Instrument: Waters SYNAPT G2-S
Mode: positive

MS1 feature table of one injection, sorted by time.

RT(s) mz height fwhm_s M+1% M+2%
359 339.177 1.5e3 51 - -
359 499.214 1.4e3 66 - -
359 471.184 1.4e3 24 - -
359 153.023 1.3e3 38 - -
359 133.065 1.1e3 58 - -
364 523.251 2.3e3 46 - -
364 245.117 8.1e2 24 - -
367 263.127 2.1e3 37 - -
367 427.186 2.1e3 29 - -
367 561.230 1.8e3 33 - -
367 233.154 1.5e3 71 - -
367 173.133 1.4e3 82 - -
367 194.118 1.4e3 70 - -
367 236.169 1.0e3 37 - -
367 343.135 9.5e2 34 - -
367 341.192 9.3e2 36 - -
372 549.195 2.2e3 38 - -
372 354.227 2.0e3 34 - -
372 141.071 1.7e3 58 - -
372 107.086 1.6e3 67 - -
372 129.069 1.6e3 46 - -
372 118.066 1.5e3 78 - -
372 175.112 1.5e3 78 - -
372 215.144 1.1e3 25 - -
372 126.092 7.4e2 37 - -
372 517.202 7.2e2 21 - -
376 149.133 2.1e3 29 - -
376 165.071 2.0e3 34 - -
376 128.063 1.8e3 42 - -
376 213.164 1.6e3 24 - -
376 232.997 1.6e3 53 - -
376 185.133 1.4e3 46 - -
376 143.086 1.4e3 51 - -
376 211.148 1.4e3 38 - -
376 157.102 1.4e3 62 - -
376 171.118 1.4e3 54 - -
376 315.178 1.4e3 33 - -
376 152.062 1.2e3 29 - -
376 169.102 1.2e3 33 - -
376 214.987 1.1e3 61 - -
376 241.123 1.0e3 29 - -
376 175.076 8.9e2 33 - -
379 179.107 2.1e3 24 - -
379 323.183 2.0e3 50 - -
379 327.163 1.6e3 46 - -
379 175.148 1.4e3 71 - -
379 141.019 1.0e3 78 - -
379 411.271 9.1e2 34 - -
379 171.150 6.5e2 81 - -
384 147.080 2.3e3 25 - -
384 189.127 2.3e3 53 - -
384 431.171 2.2e3 45 - -
384 345.205 2.2e3 53 - -
384 221.154 1.5e3 70 - -
384 441.172 1.3e3 21 - -
384 757.402 1.2e3 21 - -
384 363.178 1.1e3 49 - -
384 439.159 9.9e2 29 - -
384 381.190 9.7e2 58 - -
388 397.183 2.1e3 42 - -
388 649.353 1.9e3 38 - -
388 335.221 1.8e3 38 - -
388 229.159 1.8e3 29 - -
388 163.112 1.6e3 46 - -
388 353.158 1.6e3 29 - -
388 303.156 1.4e3 33 - -
388 297.221 1.3e3 33 - -
388 373.201 1.2e3 38 - -
388 279.093 1.2e3 111 - -
388 367.173 1.2e3 33 - -
388 333.168 1.2e3 42 - -
388 199.148 9.5e2 29 - -
393 314.174 2.4e3 50 - -
393 293.172 1.6e3 41 - -
393 263.163 1.6e3 63 - -
393 361.200 1.5e3 29 - -
393 173.097 1.3e3 51 - -
393 565.333 1.3e3 29 - -
396 531.219 2.4e3 16 - -
396 433.185 2.3e3 49 - -
396 371.258 1.9e3 53 - -
396 153.128 1.8e3 33 - -
396 411.200 1.4e3 41 - -
396 579.314 1.3e3 46 - -
396 423.201 1.2e3 58 - -
396 177.128 1.1e3 75 - -
396 397.255 9.0e2 41 - -
396 367.209 8.8e2 58 - -
401 309.167 2.4e3 25 - -
401 151.076 2.2e3 34 - -
401 249.148 1.9e3 21 - -
401 443.189 1.8e3 16 - -
401 203.143 1.7e3 54 - -
401 193.123 1.6e3 41 - -
401 463.230 1.5e3 21 - -
401 539.281 1.1e3 41 - -
401 395.239 1.0e3 62 - -
401 563.318 1.0e3 54 - -
401 464.283 8.7e2 41 - -
405 549.338 2.1e3 34 - -
405 421.184 1.7e3 55 - -
405 606.295 1.3e3 34 - -
408 265.179 2.3e3 33 - -
408 353.193 2.1e3 25 - -
408 337.253 2.0e3 24 - -
408 401.192 1.9e3 20 - -
408 382.259 1.9e3 24 - -
408 547.322 1.9e3 34 - -
408 337.163 1.8e3 62 - -
408 144.992 1.7e3 16 - -
408 379.210 1.6e3 34 - -
408 347.183 1.6e3 37 - -
408 273.185 1.5e3 29 - -
408 349.199 1.5e3 41 - -
408 365.194 1.5e3 46 - -
408 391.209 1.4e3 54 - -
408 419.239 1.3e3 41 - -
408 393.224 1.3e3 70 - -
408 414.269 1.2e3 70 - -
408 509.235 1.1e3 58 - -
408 561.338 1.1e3 16 - -
408 375.213 1.0e3 34 - -
408 195.138 9.3e2 51 - -
408 417.225 9.0e2 37 - -
408 561.301 7.7e2 37 - -
413 381.155 1.6e3 32 - -
413 537.266 1.5e3 24 - -
413 461.253 1.5e3 25 - -
413 363.216 9.3e2 29 - -
413 331.189 8.6e2 58 - -
413 305.173 7.6e2 36 - -
413 223.133 6.5e2 25 - -
413 215.180 6.3e2 36 - -
417 309.204 1.3e3 25 - -
422 545.307 1.0e3 37 - -
422 405.152 9.4e2 24 - -
422 469.237 7.7e2 40 - -
422 633.358 6.8e2 45 - -
422 319.227 6.2e2 37 - -
422 467.262 4.9e2 20 - -
425 679.402 2.3e3 12 - -
425 247.169 2.3e3 20 - -
425 377.230 1.2e3 36 - -
425 309.168 8.6e2 24 - -
430 472.298 1.3e3 24 - -
430 489.241 9.6e2 37 - -
430 481.240 5.1e2 15 - -
430 343.173 3.7e2 25 - -
434 469.276 2.2e3 25 - -
434 523.286 2.1e3 33 - -
434 447.294 1.5e3 44 - -
434 429.259 7.1e2 24 - -
434 315.195 4.1e2 24 - -
437 247.132 2.3e3 15 - -
437 383.167 1.3e3 20 - -
437 469.242 1.2e3 20 - -
437 455.264 1.1e3 20 - -
437 495.257 6.4e2 37 - -
437 457.277 5.5e2 17 - -
437 201.956 2.7e2 56 - -
442 291.158 2.0e3 17 - -
442 271.187 1.9e3 13 - -
442 419.204 1.4e3 20 - -
442 245.153 8.4e2 65 - -
442 166.084 7.9e2 57 - -
442 277.176 5.2e2 33 - -
442 531.329 3.9e2 28 - -
445 124.965 1.0e3 45 - -
445 441.185 6.4e2 21 - -
450 559.250 1.9e3 25 - -
450 537.303 1.5e3 32 - -
450 405.225 1.4e3 21 - -
450 268.264 1.3e3 16 - -
450 507.257 9.1e2 20 - -
450 110.010 3.2e2 36 - -
454 463.305 1.9e3 20 - -
454 303.193 1.9e3 20 - -
454 275.162 1.1e3 23 - -
454 221.153 7.0e2 28 - -
454 219.141 3.5e2 20 - -
454 288.922 3.4e2 36 - -
454 156.891 2.6e2 36 - -
458 230.140 3.5e2 28 - -
462 115.965 1.4e3 171 - -
462 433.184 5.9e2 16 - -
462 389.268 2.7e2 32 - -
462 102.955 2.6e2 76 - -
465 141.984 1.2e3 129 - -
465 293.172 8.5e2 40 - -
465 488.281 5.3e2 31 - -
465 144.994 3.7e2 48 - -
465 331.209 3.3e2 35 - -
465 140.995 2.9e2 51 - -
465 305.174 2.8e2 40 - -
465 116.973 2.3e2 43 - -
465 630.206 2.1e2 31 - -
465 271.151 2.0e2 43 - -
470 259.167 1.7e3 23 - -
470 443.201 1.6e3 16 - -
470 357.205 1.1e3 25 - -
